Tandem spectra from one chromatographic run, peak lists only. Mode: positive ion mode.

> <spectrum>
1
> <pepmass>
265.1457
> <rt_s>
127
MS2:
[111.0464,11]
[166.0828,10]
[177.0524,5]
[206.0792,5]
[213.1590,13]
[223.1082,8]
[236.0006,4]
[247.1277,16]
[263.1473,25]
[265.1465,100]
//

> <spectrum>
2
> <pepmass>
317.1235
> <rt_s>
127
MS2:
[144.1090,52]
[149.0552,66]
[150.0628,28]
[166.0598,44]
[171.1532,26]
[178.0553,24]
[181.0931,29]
[182.0754,53]
[184.0694,37]
[185.0796,45]
[194.0636,77]
[195.0577,10]
[196.0768,45]
[197.0783,35]
[200.1956,55]
[205.0852,41]
[209.0792,32]
[213.1215,33]
[216.1227,48]
[220.0732,19]
[223.0904,21]
[227.0887,48]
[228.0889,44]
[231.0588,26]
[250.0835,45]
[251.0893,51]
[253.0907,18]
[253.2577,45]
[261.1327,42]
[263.0871,48]
[281.0978,100]
[286.0833,22]
[317.1269,35]
//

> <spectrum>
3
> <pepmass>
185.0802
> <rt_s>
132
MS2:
[125.1022,4]
[153.0594,15]
[154.0596,9]
[155.0560,1]
[167.1092,8]
[185.0827,100]
//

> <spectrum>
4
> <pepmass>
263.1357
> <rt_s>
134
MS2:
[116.0697,20]
[127.1119,14]
[163.0214,14]
[181.0458,14]
[187.0760,26]
[188.1066,16]
[195.0795,9]
[227.1580,11]
[243.1184,9]
[245.1388,14]
[261.1952,19]
[263.1374,100]
//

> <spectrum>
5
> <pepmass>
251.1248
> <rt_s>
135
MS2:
[87.1036,89]
[125.0557,44]
[162.0535,57]
[171.0293,57]
[173.0533,74]
[191.0657,36]
[222.1221,51]
[236.0907,100]
[249.1470,86]
//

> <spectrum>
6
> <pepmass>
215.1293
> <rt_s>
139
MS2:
[95.0857,97]
[103.0741,100]
[151.0764,52]
[168.0713,52]
[169.1010,61]
[179.1048,97]
[196.0923,70]
//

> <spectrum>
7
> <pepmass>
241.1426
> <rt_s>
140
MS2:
[85.1027,17]
[99.0427,23]
[101.0561,16]
[112.0816,8]
[127.0741,16]
[156.1094,11]
[172.9747,16]
[177.1299,10]
[181.1591,14]
[188.1060,13]
[189.0094,19]
[197.1319,32]
[200.2017,10]
[205.1973,10]
[211.1407,15]
[222.1512,10]
[223.1586,18]
[223.2058,12]
[224.2059,17]
[225.1120,9]
[236.9257,5]
[239.0859,13]
[241.1414,100]
//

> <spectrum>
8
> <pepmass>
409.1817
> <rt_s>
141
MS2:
[145.0391,5]
[169.0500,6]
[187.1029,5]
[201.1193,3]
[227.1545,5]
[233.0718,4]
[233.1663,4]
[252.1281,6]
[255.1144,6]
[268.0839,4]
[273.0614,5]
[274.9592,4]
[278.1584,4]
[278.1726,4]
[283.0920,5]
[324.1996,1]
[326.2129,8]
[329.2037,3]
[340.2321,5]
[347.0999,6]
[374.1719,4]
[392.1324,5]
[393.1441,6]
[407.1370,6]
[407.1968,8]
[409.1865,100]
//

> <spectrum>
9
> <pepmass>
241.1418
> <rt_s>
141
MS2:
[98.1030,9]
[125.1197,9]
[141.0880,10]
[147.0829,8]
[147.1446,5]
[160.9869,16]
[169.1197,17]
[183.0959,8]
[195.1374,14]
[205.2038,8]
[207.1388,10]
[222.0063,8]
[223.1995,7]
[224.1981,10]
[227.0878,10]
[227.1229,15]
[237.9732,9]
[241.1406,100]
//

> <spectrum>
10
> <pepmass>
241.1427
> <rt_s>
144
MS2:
[99.0414,17]
[101.0602,16]
[125.1020,6]
[132.1089,15]
[149.0979,14]
[155.1069,22]
[178.1690,9]
[179.1046,13]
[183.0968,22]
[197.0827,12]
[197.1293,22]
[205.0852,16]
[205.2010,11]
[218.0706,20]
[223.1343,11]
[225.1389,15]
[241.1387,100]
//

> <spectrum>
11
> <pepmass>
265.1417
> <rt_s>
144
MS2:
[87.0470,24]
[95.0515,17]
[125.0659,14]
[145.0876,13]
[149.0952,29]
[159.0800,30]
[160.1272,8]
[167.0633,14]
[171.0813,16]
[173.0654,14]
[183.1143,18]
[187.0699,12]
[193.0928,11]
[193.1227,9]
[194.0936,8]
[203.1047,17]
[203.1430,11]
[206.1087,6]
[246.1478,13]
[248.8219,14]
[249.1076,100]
[249.1558,11]
[249.1868,4]
[249.2595,4]
[265.1390,54]
//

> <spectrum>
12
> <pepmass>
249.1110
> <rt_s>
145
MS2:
[87.0438,50]
[108.0518,59]
[109.0692,50]
[129.0675,22]
[157.0550,26]
[171.0820,41]
[177.1401,46]
[185.0795,45]
[187.0907,38]
[189.0525,27]
[201.0265,79]
[204.0813,28]
[213.1198,37]
[215.1304,33]
[218.0840,49]
[219.1040,43]
[231.1044,18]
[233.2199,58]
[237.0320,100]
[238.1389,12]
[241.0710,26]
//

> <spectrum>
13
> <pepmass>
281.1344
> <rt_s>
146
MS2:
[149.9123,2]
[171.0640,5]
[173.0981,6]
[179.1855,12]
[191.0748,9]
[201.1214,9]
[205.1602,7]
[217.0769,7]
[233.1238,7]
[236.0110,5]
[245.1066,12]
[251.1245,6]
[263.2412,8]
[264.0921,5]
[264.1736,6]
[265.1498,17]
[279.1189,8]
[279.1655,8]
[281.1377,100]
//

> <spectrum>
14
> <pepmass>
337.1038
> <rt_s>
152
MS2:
[120.0789,6]
[137.0595,7]
[167.0708,5]
[184.0714,4]
[213.0883,8]
[245.1017,5]
[252.0962,2]
[253.0793,5]
[277.1392,4]
[302.1595,4]
[318.1213,4]
[320.1401,5]
[335.2251,8]
[337.1050,100]
//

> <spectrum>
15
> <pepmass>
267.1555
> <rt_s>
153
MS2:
[109.0663,2]
[121.0638,2]
[157.0594,2]
[160.0564,2]
[167.1108,3]
[171.0755,5]
[171.1167,2]
[185.0628,1]
[185.1505,2]
[187.0780,4]
[191.1050,2]
[193.0817,2]
[195.1095,2]
[201.1326,2]
[208.1001,1]
[219.1019,3]
[221.1179,2]
[222.1253,3]
[227.0816,1]
[231.0899,2]
[231.1276,2]
[231.2672,1]
[237.1118,3]
[238.0997,1]
[247.2371,2]
[249.0435,1]
[249.0780,4]
[249.1109,67]
[249.1436,5]
[249.2088,2]
[250.1152,22]
[250.1481,1]
[251.1248,1]
[264.9799,1]
[265.1533,3]
[267.1549,100]
//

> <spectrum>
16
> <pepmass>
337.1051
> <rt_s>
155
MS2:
[158.9995,8]
[189.0554,10]
[209.1360,8]
[219.1116,6]
[229.0512,12]
[243.0689,8]
[255.1407,6]
[265.1573,5]
[275.1940,8]
[278.0360,5]
[317.0670,7]
[318.1752,5]
[319.0549,5]
[319.2301,6]
[320.1859,7]
[321.1901,2]
[333.1872,6]
[335.1050,6]
[335.1920,5]
[337.1053,100]
//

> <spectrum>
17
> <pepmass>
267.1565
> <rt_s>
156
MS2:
[85.0650,1]
[91.0556,1]
[99.0420,1]
[99.0575,1]
[109.0271,2]
[125.1119,1]
[131.0855,1]
[146.0647,1]
[157.0607,2]
[161.0952,2]
[167.0661,2]
[167.0980,1]
[169.0896,1]
[171.0408,1]
[175.1104,1]
[181.0623,1]
[183.1025,1]
[187.0748,2]
[191.1062,1]
[209.0754,1]
[209.1089,3]
[216.0844,1]
[218.1059,1]
[219.1186,1]
[221.1157,1]
[231.0784,2]
[231.0981,3]
[231.1313,4]
[232.1239,1]
[233.1476,1]
[234.0830,1]
[237.1198,1]
[249.1092,64]
[249.1449,8]
[250.1147,6]
[267.1553,100]
//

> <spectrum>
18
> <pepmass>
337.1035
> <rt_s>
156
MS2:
[178.0900,6]
[189.1082,6]
[201.1566,5]
[220.0978,7]
[231.1172,9]
[247.0619,6]
[249.1181,4]
[258.1343,6]
[268.1621,5]
[275.1091,7]
[279.1306,7]
[294.1846,4]
[312.1945,4]
[335.1007,5]
[335.1601,4]
[335.1873,5]
[337.1053,100]
//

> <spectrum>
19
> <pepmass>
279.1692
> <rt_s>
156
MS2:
[86.0916,3]
[120.0795,55]
[121.0817,8]
[123.0388,15]
[125.0844,9]
[167.0824,6]
[173.1144,2]
[174.0867,9]
[179.1404,11]
[201.0506,7]
[203.0808,6]
[207.1776,6]
[211.0718,7]
[211.0986,8]
[221.0731,6]
[237.0136,8]
[237.0798,9]
[243.1511,5]
[249.1423,8]
[253.1155,9]
[258.0148,5]
[260.0980,12]
[261.1811,12]
[277.1122,7]
[279.1664,100]
//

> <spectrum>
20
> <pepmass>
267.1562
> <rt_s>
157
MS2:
[86.0666,1]
[99.0559,1]
[121.0627,2]
[124.0375,1]
[127.0590,1]
[129.0751,1]
[141.0721,1]
[146.0872,1]
[159.0782,2]
[160.0895,2]
[167.0513,1]
[171.1200,1]
[174.0574,1]
[178.0642,2]
[181.0821,2]
[185.0532,1]
[187.0742,5]
[189.1239,1]
[191.1019,3]
[201.0854,1]
[204.0783,2]
[206.0907,3]
[208.1075,2]
[213.1170,2]
[218.1020,1]
[221.1550,2]
[223.1705,1]
[231.1258,4]
[237.1103,1]
[249.1140,100]
[250.1161,10]
[251.1144,2]
[251.2363,1]
[258.1604,2]
[265.1508,1]
[267.1590,85]
//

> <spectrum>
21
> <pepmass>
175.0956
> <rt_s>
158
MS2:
[95.0889,6]
[111.0818,19]
[132.0579,8]
[139.0742,15]
[157.0884,7]
[175.0982,100]
//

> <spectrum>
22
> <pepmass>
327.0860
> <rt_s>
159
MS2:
[119.0487,19]
[124.0495,19]
[125.0975,31]
[133.0956,18]
[147.0373,18]
[151.1077,14]
[155.0816,16]
[167.0190,17]
[175.0404,100]
[176.0413,22]
[181.0501,15]
[189.0558,16]
[205.0492,19]
[212.0835,14]
[226.9680,9]
[227.1234,19]
[227.1652,14]
[233.1159,10]
[270.0241,6]
[273.0995,12]
[275.2015,13]
[281.1107,9]
[288.0981,21]
[290.0622,22]
[291.1632,11]
[308.1427,22]
[309.1090,13]
[325.1552,40]
//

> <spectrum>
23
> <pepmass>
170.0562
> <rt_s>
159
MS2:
[127.0755,13]
[151.1107,14]
[153.0964,19]
[155.0254,8]
[170.0539,100]
//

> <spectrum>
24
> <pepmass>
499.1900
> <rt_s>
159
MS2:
[91.0567,14]
[116.0892,18]
[137.0594,15]
[138.0673,19]
[139.0370,12]
[155.0325,14]
[164.0623,15]
[169.0471,25]
[180.9598,13]
[197.0527,17]
[207.0967,34]
[208.1037,12]
[209.1130,15]
[210.0794,13]
[217.0807,12]
[257.1421,14]
[267.1539,54]
[270.1714,18]
[271.0966,91]
[299.1494,17]
[303.0854,14]
[303.1303,12]
[310.1223,12]
[311.2539,13]
[313.1425,17]
[315.1268,13]
[337.1135,14]
[337.1541,17]
[345.1052,12]
[411.1154,12]
[481.1464,15]
[483.1913,12]
[496.1670,12]
[496.2451,13]
[497.2354,38]
[499.1936,100]
//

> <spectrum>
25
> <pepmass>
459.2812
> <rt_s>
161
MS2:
[89.0601,24]
[131.0723,12]
[133.0835,74]
[134.0891,10]
[152.0764,10]
[153.0460,8]
[160.0986,6]
[177.0435,9]
[177.1092,19]
[189.0838,11]
[203.1068,7]
[219.1263,7]
[221.1351,8]
[225.0933,7]
[233.0789,11]
[239.0711,6]
[240.1530,7]
[249.1514,6]
[251.1393,8]
[265.1729,6]
[267.1848,13]
[271.0588,9]
[271.1728,10]
[272.1613,13]
[281.1211,16]
[300.1188,6]
[301.2400,15]
[327.2066,7]
[371.2303,7]
[384.1671,5]
[415.2492,12]
[437.0735,6]
[441.2140,9]
[457.2019,18]
[457.2542,6]
[459.2846,100]
//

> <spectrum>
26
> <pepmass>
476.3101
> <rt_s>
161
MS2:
[89.0598,7]
[155.0733,3]
[177.1112,10]
[196.0027,5]
[200.1105,10]
[207.0971,5]
[211.0825,7]
[231.1238,9]
[252.0306,5]
[279.1390,31]
[297.1595,17]
[297.2406,1]
[299.1567,6]
[309.1218,3]
[324.1156,4]
[324.1669,6]
[337.1156,5]
[354.1978,3]
[357.1587,5]
[395.0884,3]
[399.0687,6]
[413.8028,3]
[417.1565,4]
[423.1578,4]
[424.2030,2]
[441.1749,5]
[441.2113,4]
[458.1552,8]
[459.2773,100]
[460.2838,17]
[461.2674,11]
[461.2894,10]
[472.2473,6]
[474.1773,7]
[474.2436,3]
[476.3086,66]
//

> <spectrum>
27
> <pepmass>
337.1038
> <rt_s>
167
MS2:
[89.0544,6]
[116.0670,7]
[143.1205,5]
[145.0800,6]
[167.0748,7]
[179.1492,6]
[181.0448,6]
[183.1000,6]
[191.0020,4]
[195.1122,6]
[197.1058,8]
[200.1314,3]
[216.0121,5]
[223.0937,4]
[237.1530,8]
[239.0900,5]
[243.2323,7]
[249.1081,3]
[266.0313,5]
[271.0992,10]
[276.1507,5]
[277.1531,7]
[293.0931,5]
[293.1415,7]
[295.1351,6]
[301.2066,6]
[310.1614,8]
[317.1887,5]
[318.1258,4]
[318.1614,7]
[329.0873,5]
[334.2006,6]
[335.1030,5]
[335.1346,8]
[335.1861,7]
[337.1044,100]
//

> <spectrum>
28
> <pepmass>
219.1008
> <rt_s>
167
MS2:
[95.0830,15]
[137.0907,19]
[157.0624,19]
[161.0934,17]
[162.0618,8]
[190.0902,8]
[191.0983,9]
[201.0832,14]
[201.1084,11]
[205.0085,9]
[219.0989,100]
//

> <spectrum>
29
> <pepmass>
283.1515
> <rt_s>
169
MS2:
[109.0632,7]
[121.0356,13]
[123.0384,6]
[123.0788,7]
[125.0929,8]
[129.1040,7]
[143.0703,7]
[153.0885,8]
[161.1293,8]
[181.0475,10]
[187.1088,5]
[188.9995,5]
[195.1028,9]
[217.0855,8]
[219.2078,9]
[223.0719,5]
[223.2079,5]
[225.1047,17]
[225.2314,9]
[230.0338,9]
[236.0991,5]
[243.2327,21]
[247.1729,7]
[247.2384,5]
[251.0099,8]
[261.0642,3]
[261.2372,5]
[261.9562,5]
[265.0730,10]
[265.1436,22]
[281.1370,7]
[281.1591,6]
[281.1886,10]
[283.1553,100]
//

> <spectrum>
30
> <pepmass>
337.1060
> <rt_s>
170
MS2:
[110.9707,10]
[120.0790,12]
[122.0383,12]
[143.1156,13]
[147.1067,8]
[149.0745,9]
[153.0876,11]
[159.0074,9]
[167.0696,22]
[167.1526,9]
[170.9951,9]
[172.0752,7]
[177.1290,9]
[185.0835,14]
[187.0802,7]
[189.1245,6]
[217.0856,6]
[232.0188,5]
[232.1188,10]
[237.1092,11]
[249.1118,11]
[251.1143,5]
[257.1177,13]
[259.1465,6]
[283.0383,6]
[285.1512,8]
[301.2137,6]
[305.1064,13]
[310.1301,10]
[317.1550,9]
[319.1140,8]
[321.2041,7]
[323.1068,11]
[337.1055,100]
//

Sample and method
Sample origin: Homo sapiens
Acquired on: maXis
Preparation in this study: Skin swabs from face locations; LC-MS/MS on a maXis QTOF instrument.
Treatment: Colgate facial cleanser
Time: day 1, 24 hours after first use
Material: facial skin swab
Study: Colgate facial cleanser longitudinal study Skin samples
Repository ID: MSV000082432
